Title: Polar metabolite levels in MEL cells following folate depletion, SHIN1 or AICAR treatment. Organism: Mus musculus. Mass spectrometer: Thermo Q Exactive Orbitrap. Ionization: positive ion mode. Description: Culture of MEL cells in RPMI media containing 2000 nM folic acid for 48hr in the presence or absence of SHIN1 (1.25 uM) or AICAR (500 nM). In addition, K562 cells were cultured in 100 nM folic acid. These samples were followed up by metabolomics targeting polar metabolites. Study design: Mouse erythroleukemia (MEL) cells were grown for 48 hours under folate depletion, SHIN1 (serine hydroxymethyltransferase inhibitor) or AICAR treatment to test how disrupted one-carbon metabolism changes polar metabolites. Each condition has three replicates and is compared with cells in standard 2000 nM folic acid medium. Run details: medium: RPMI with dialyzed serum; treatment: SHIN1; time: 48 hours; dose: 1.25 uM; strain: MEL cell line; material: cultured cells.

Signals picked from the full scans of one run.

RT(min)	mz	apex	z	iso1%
1.62	838.559	3.4e6	1	51
1.62	385.274	3.3e6	1	30
1.62	884.543	2.1e6	1	90
1.63	339.289	2.7e6	1	25
1.65	902.395	6.8e6	1	61
1.65	885.368	5.0e6	1	49
1.65	869.373	3.4e6	1	63
1.65	836.545	2.5e6	1	58
1.65	904.591	2.5e6	1	54
1.65	538.520	2.2e6	1	42
1.70	830.570	3.6e6	1	55
1.70	84.508	2.4e6	-	-
1.70	856.584	2.3e6	1	62
1.72	391.284	3.9e7	1	27
1.72	806.569	1.7e7	1	47
1.72	832.585	1.5e7	1	53
1.72	809.588	1.3e7	-	-
1.72	780.553	1.1e7	1	53
1.72	834.600	9.7e6	1	49
1.72	149.023	7.6e6	1	9
1.72	766.537	7.5e6	-	-
1.72	740.523	4.8e6	-	-
1.72	804.554	4.0e6	-	-
1.72	764.522	3.9e6	1	48
1.72	792.590	3.7e6	1	52
1.72	778.538	2.3e6	1	63
1.72	792.553	2.2e6	-	-
1.72	379.238	2.1e6	1	36
1.72	742.537	2.1e6	-	-
1.77	794.604	5.2e6	1	51
1.77	805.558	2.3e6	-	-
1.77	790.537	2.2e6	-	-
1.77	702.506	2.1e6	-	-
1.77	378.249	5.5e6	-	-
1.79	732.554	9.8e7	1	45
1.79	758.569	8.9e7	1	48
1.79	786.600	7.9e7	1	47
1.79	784.585	3.4e7	1	52
1.79	808.585	2.5e7	-	-
1.79	704.522	2.4e7	1	40
1.79	730.538	2.2e7	1	41
1.79	782.569	2.1e7	1	45
1.79	706.538	1.6e7	1	39
1.79	744.590	1.5e7	1	52
1.79	756.553	1.5e7	1	44
1.79	810.599	1.1e7	1	48
1.79	678.506	9.6e6	1	40
1.79	399.250	6.7e6	1	26
1.79	718.538	5.9e6	1	48
1.79	768.590	5.7e6	1	56
1.79	744.554	5.6e6	1	46
1.79	81.394	4.2e6	-	-
1.79	754.538	3.8e6	1	52
1.79	84.285	3.5e6	-	-
1.79	768.551	3.4e6	-	-
1.79	776.582	3.4e6	1	39
1.79	87.400	2.9e6	-	-
1.79	742.575	2.4e6	1	54
1.79	724.527	2.3e6	-	-
1.79	766.573	2.3e6	-	-
1.79	741.526	2.3e6	-	-
1.80	361.222	1.1e7	1	21
1.80	408.368	2.7e6	1	33
1.82	760.584	1.2e8	1	44
1.82	376.259	3.3e7	1	21
1.82	718.574	1.7e7	1	47
1.82	746.570	1.3e7	1	43
1.82	747.610	1.1e7	-	-
1.82	772.584	1.1e7	1	46
1.82	772.621	1.0e7	1	44
1.82	770.605	8.1e6	1	49
1.82	84.509	4.5e6	-	-
1.82	767.541	3.7e6	-	-
1.82	814.632	3.4e6	1	51
1.82	796.620	2.8e6	1	45
1.82	692.558	2.6e6	1	48
1.82	391.342	2.4e6	1	18
1.82	750.540	2.1e6	-	-
1.82	393.286	1.1e8	1	22
1.89	327.008	2.5e6	-	-
1.89	329.005	2.1e6	1	11
1.91	236.113	1.4e7	1	11
1.91	159.065	8.1e6	-	-
1.91	703.575	3.9e6	-	-
1.91	149.060	2.1e6	-	-
1.94	401.197	4.3e7	1	26
1.94	418.224	1.3e7	-	-
1.94	522.356	1.1e7	1	28
1.94	524.372	7.6e6	-	-
1.96	746.606	2.3e7	-	-
1.96	383.187	2.1e6	1	27
1.98	419.227	3.5e6	-	-
1.98	720.588	3.3e6	-	-
1.98	525.375	2.4e6	-	-
2.01	238.092	7.0e7	1	10
2.01	228.196	4.5e6	1	15
2.01	748.613	2.9e6	1	24
2.01	113.060	2.1e6	-	-
2.01	496.340	2.1e7	-	-
2.03	221.066	3.8e7	1	9
2.03	243.047	4.7e6	-	-
2.03	462.181	3.1e6	-	-
2.06	197.056	7.4e6	1	11
2.06	497.344	5.6e6	-	-
2.06	482.361	3.5e6	1	31
2.06	494.325	2.8e6	-	-
2.08	255.219	2.9e6	2	32
2.08	335.106	2.8e6	1	19
2.08	292.103	2.9e6	1	12
2.10	283.056	8.2e6	1	11
2.10	188.056	2.9e6	-	-
2.10	476.307	2.2e6	1	23
2.13	176.056	1.2e7	1	7
2.13	200.056	5.4e6	1	9
2.13	268.066	4.2e6	1	8
2.13	774.636	3.5e6	-	-
2.13	432.281	3.2e6	1	24
2.13	468.309	2.6e6	1	22
2.13	227.066	2.5e6	-	-
2.13	144.029	2.1e6	-	-
2.13	309.127	4.6e7	1	15
2.15	239.103	5.7e6	-	-
2.15	214.071	2.8e6	-	-
2.18	254.087	1.9e7	1	8
2.18	226.180	9.1e6	1	12
2.18	244.191	7.2e6	1	14
2.18	219.050	6.8e6	1	9
2.18	388.254	4.3e6	1	16
2.18	343.296	3.3e6	1	24
2.20	230.066	1.2e7	1	9
2.20	202.071	5.2e6	-	-
2.20	148.061	4.4e6	-	-
2.20	162.076	2.9e6	-	-
2.20	344.228	6.0e6	1	15
2.22	218.066	2.9e8	1	9
2.22	199.072	4.2e7	1	9
2.22	130.050	2.0e7	1	4
2.22	186.040	1.4e7	1	9
2.22	158.045	6.5e6	-	-
2.22	192.087	5.9e6	-	-
2.22	261.060	5.3e6	1	11
2.22	243.098	4.7e6	1	10
2.22	170.045	4.6e6	-	-
2.22	206.066	4.0e6	-	-
2.22	251.175	4.0e6	1	15
2.22	167.045	3.8e6	-	-
2.22	281.098	2.9e6	-	-
2.22	248.076	2.8e6	-	-
2.22	232.045	2.5e6	-	-
2.22	281.134	2.4e6	-	-
2.25	236.077	9.0e6	1	10
2.25	300.202	6.8e6	1	13
2.25	258.058	5.9e6	1	12
2.25	235.092	5.4e6	-	-
2.25	310.249	3.6e6	1	23
2.25	213.051	3.3e6	-	-
2.25	283.175	3.3e6	1	12
2.25	332.098	3.3e6	1	13
2.25	232.082	3.1e6	-	-
2.25	160.061	2.7e6	-	-
2.25	211.108	2.5e6	-	-
2.27	183.077	4.0e7	1	8
2.27	178.071	1.8e7	1	6
2.27	239.149	1.2e7	1	9
2.27	222.097	9.4e6	1	11
2.27	221.066	6.1e6	1	10
2.27	264.108	5.7e6	1	11
2.27	325.122	4.7e6	1	13
2.27	274.092	4.5e6	1	8
2.27	256.176	3.9e6	1	9
2.27	192.160	3.5e6	-	-
2.27	234.097	3.0e6	-	-
2.27	187.071	3.0e6	-	-
2.27	224.055	2.3e6	-	-
2.27	259.092	2.1e6	1	3
2.30	250.092	5.4e6	1	11
2.30	155.082	4.7e6	-	-
2.30	169.061	2.4e6	-	-
2.32	278.087	3.6e6	-	-
2.32	121.003	2.6e6	-	-
2.34	185.056	8.7e7	1	8
2.34	203.055	7.6e7	1	8
2.34	244.082	2.5e7	1	11
2.34	243.048	1.3e7	1	9
2.34	171.040	7.8e6	1	7
2.34	143.034	7.0e6	1	8
2.34	813.685	5.0e6	-	-
2.34	811.668	2.1e6	1	49
2.37	238.092	3.2e7	1	10
2.37	175.060	5.5e6	1	8
2.37	252.108	3.3e6	-	-
2.39	195.123	2.0e7	1	9
2.42	240.108	2.6e6	-	-
2.44	215.066	6.1e6	1	9
2.47	114.092	3.5e6	-	-
2.49	141.066	1.9e7	1	6
2.49	148.077	8.5e6	-	-
2.49	302.098	4.1e6	-	-
2.49	221.053	3.6e6	-	-
2.49	213.087	3.5e6	1	20
2.49	198.088	3.1e6	-	-
2.49	242.066	2.5e6	-	-
2.51	199.072	5.3e7	1	10
2.51	204.051	3.5e6	-	-
2.51	145.050	3.2e6	1	11
2.51	109.040	2.9e6	-	-
2.51	181.061	2.2e6	-	-
2.54	155.045	9.6e6	1	7
2.54	167.082	2.4e6	-	-
2.56	127.087	1.4e7	1	7
2.56	220.082	9.7e6	1	8
2.56	332.331	8.7e6	1	27
2.56	171.077	7.4e6	-	-
2.56	104.071	7.4e6	1	4
2.56	125.071	5.9e6	-	-
2.56	181.026	4.7e6	-	-
2.56	246.097	3.9e6	1	8
2.56	814.688	3.0e6	-	-
2.56	190.071	2.4e6	-	-
2.56	216.050	2.3e6	-	-
2.59	234.061	2.3e6	-	-
2.59	245.077	2.2e6	-	-
2.61	215.103	2.9e6	-	-
2.63	185.092	2.2e7	1	8
2.66	247.109	3.2e6	1	14
2.71	127.050	7.3e8	1	0
2.71	95.024	7.4e7	1	5
2.71	128.054	4.0e7	1	2
2.71	113.035	3.4e7	-	-
2.71	128.047	5.3e6	1	6
2.71	253.093	4.6e6	1	11
2.71	104.034	3.5e6	-	-
2.71	197.129	2.3e6	-	-
2.73	155.118	3.6e6	-	-
2.73	86.097	2.5e6	-	-
2.75	151.097	8.6e6	1	8
2.78	171.077	1.2e8	1	8
2.78	170.045	3.8e7	-	-
2.78	157.061	1.8e7	-	-
2.78	168.123	3.0e6	-	-
2.80	257.077	3.1e6	-	-
2.82	194.081	8.8e6	1	10
2.82	228.048	6.1e6	1	8
2.82	229.082	4.8e6	1	9
2.82	110.024	4.6e6	1	7
2.82	146.045	3.4e6	-	-
2.82	261.108	2.8e6	1	13
2.82	157.097	2.2e6	-	-
2.82	266.087	2.1e6	1	11
2.85	188.056	3.0e7	1	8
2.85	250.092	3.9e6	1	10
2.85	260.077	3.7e6	1	13
2.85	254.087	3.1e6	1	10
2.85	171.048	3.1e6	1	12
2.85	219.050	2.6e6	-	-
2.87	169.097	4.0e6	-	-
2.90	206.066	1.2e7	-	-
2.90	225.087	7.8e6	-	-
2.92	157.061	9.7e7	1	6
2.92	266.104	3.3e6	1	9
2.92	278.087	2.3e6	1	14
2.94	125.035	9.0e6	1	7
2.94	143.045	8.6e6	1	7
2.94	137.071	3.0e6	1	8
2.97	142.061	6.7e6	1	5
2.99	110.035	2.9e6	-	-
3.02	83.060	2.2e7	1	4
3.02	222.061	3.3e6	-	-
3.02	204.051	2.8e6	1	9
3.04	155.082	3.3e7	1	8
3.04	120.066	8.7e6	-	-
3.04	191.067	5.4e6	-	-
3.04	296.098	4.8e6	1	11
3.04	437.109	3.3e6	-	-
3.06	123.055	1.8e7	1	6
3.06	438.105	1.3e7	1	14
3.06	79.021	9.0e6	-	-
3.06	139.050	6.8e6	1	6
3.06	134.081	5.8e6	-	-
3.06	159.040	4.0e6	1	6
3.06	328.050	3.2e6	-	-
3.06	455.132	3.1e6	1	15
3.07	443.060	2.3e6	-	-
3.09	224.077	9.8e6	1	9
3.09	510.127	4.0e6	1	16
3.09	239.176	2.1e6	-	-
3.11	141.102	9.7e6	1	9
3.14	90.055	3.6e7	1	3
3.14	220.082	7.8e6	-	-
3.14	264.108	2.1e6	1	14
3.16	201.087	7.5e6	1	9
3.16	406.115	5.9e6	1	17
3.18	103.047	1.4e7	-	-
3.21	120.066	3.4e7	-	-
3.21	234.097	6.2e6	1	10
3.23	192.087	2.9e8	1	8
3.23	102.055	8.9e6	1	6
3.23	391.152	7.8e6	1	15
3.23	174.076	5.5e6	-	-
3.23	218.083	4.8e6	1	9
3.23	176.056	4.5e6	-	-
3.23	160.061	3.3e6	-	-
3.23	132.066	3.2e6	-	-
3.23	495.126	2.7e6	1	21
3.23	319.131	2.7e6	1	14
3.23	214.069	2.4e6	-	-
3.23	231.098	2.3e6	-	-
3.25	296.060	7.7e6	1	7
3.25	392.100	6.4e6	1	15
3.25	141.066	6.0e6	1	7
3.28	246.097	2.3e6	1	12
3.30	350.125	2.5e7	1	13
3.30	349.129	6.4e6	-	-
3.30	454.099	3.6e6	1	15
3.30	384.157	2.1e6	1	13
3.35	187.072	6.2e7	1	8
3.35	210.061	3.5e6	-	-
3.35	155.045	2.4e6	-	-
3.35	428.157	2.4e6	1	19
3.35	500.179	2.1e6	1	16
3.38	382.115	4.9e6	1	14
3.38	340.105	3.0e6	-	-
3.38	345.110	2.9e6	1	15
3.40	185.056	3.0e6	-	-
3.40	369.103	2.3e6	1	18
3.40	429.103	6.6e6	-	-
3.42	430.099	1.5e7	1	14
3.42	367.103	3.5e6	-	-
3.42	114.074	2.2e6	-	-
3.43	368.099	1.4e7	-	-
3.44	272.060	1.3e7	1	3
3.44	308.103	6.3e6	-	-
3.44	294.099	3.3e6	-	-
3.44	271.064	3.0e6	-	-
3.44	173.042	2.8e6	-	-
3.45	326.125	1.9e8	1	11
3.45	325.129	4.8e7	-	-
3.45	309.099	2.4e7	1	12
3.45	484.164	9.8e6	1	18
3.45	291.088	8.0e6	1	12
3.45	483.168	4.8e6	-	-
3.47	167.082	7.0e6	-	-
3.47	151.060	5.9e6	1	7
3.47	133.050	4.3e6	-	-
3.47	277.073	4.1e6	1	10
3.47	131.082	2.5e6	-	-
3.47	95.060	2.3e6	-	-
3.49	331.081	3.7e6	-	-
3.52	343.131	3.0e7	-	-
3.52	342.134	6.8e6	-	-
3.56	185.092	2.1e8	1	8
3.56	167.082	1.0e7	-	-
3.56	127.087	9.4e6	-	-
3.56	222.097	6.2e6	1	10
3.56	207.074	4.7e6	-	-
3.56	344.134	4.4e6	1	16
3.56	149.071	3.7e6	-	-
3.56	113.066	3.3e6	-	-
3.59	188.056	7.9e6	1	7
3.59	169.061	7.8e6	1	9
3.59	114.068	5.6e6	-	-
3.59	354.120	5.7e6	1	15
3.61	150.076	2.3e6	-	-
3.61	113.103	2.3e6	-	-
3.63	271.110	2.0e7	1	10
3.63	113.074	5.2e6	-	-
3.63	270.113	5.1e6	-	-
3.66	95.060	2.7e7	-	-
3.66	287.056	2.6e6	-	-
3.71	113.071	1.1e9	1	0
3.71	114.074	6.9e7	1	2
3.71	95.061	3.0e7	1	5
3.75	118.123	9.2e6	1	6
3.75	113.040	2.2e6	-	-
3.78	170.081	1.0e7	1	12
3.78	347.061	2.2e6	1	18
3.80	219.098	5.7e6	1	10
3.80	364.088	2.2e6	1	21
3.85	168.066	2.2e6	1	9
3.85	267.050	2.1e6	-	-
3.87	180.087	1.1e8	-	-
3.87	127.050	3.4e6	-	-
3.87	131.034	2.8e6	-	-
3.87	150.113	2.6e6	-	-
3.87	231.098	2.4e6	-	-
3.92	171.077	8.2e6	-	-
3.94	217.082	1.0e8	1	9
3.94	243.098	1.3e7	1	13
3.94	150.076	1.1e7	-	-
3.94	239.064	2.1e6	-	-
3.97	338.108	4.5e6	1	13
3.97	118.066	4.4e6	-	-
3.97	343.064	3.4e6	-	-
3.97	310.113	2.7e6	1	10
3.99	271.093	3.2e6	1	14
4.06	120.066	4.2e6	-	-
4.09	249.072	4.1e6	-	-
4.11	180.087	3.3e8	-	-
4.14	215.103	2.0e7	1	10
4.14	157.097	1.8e7	1	7
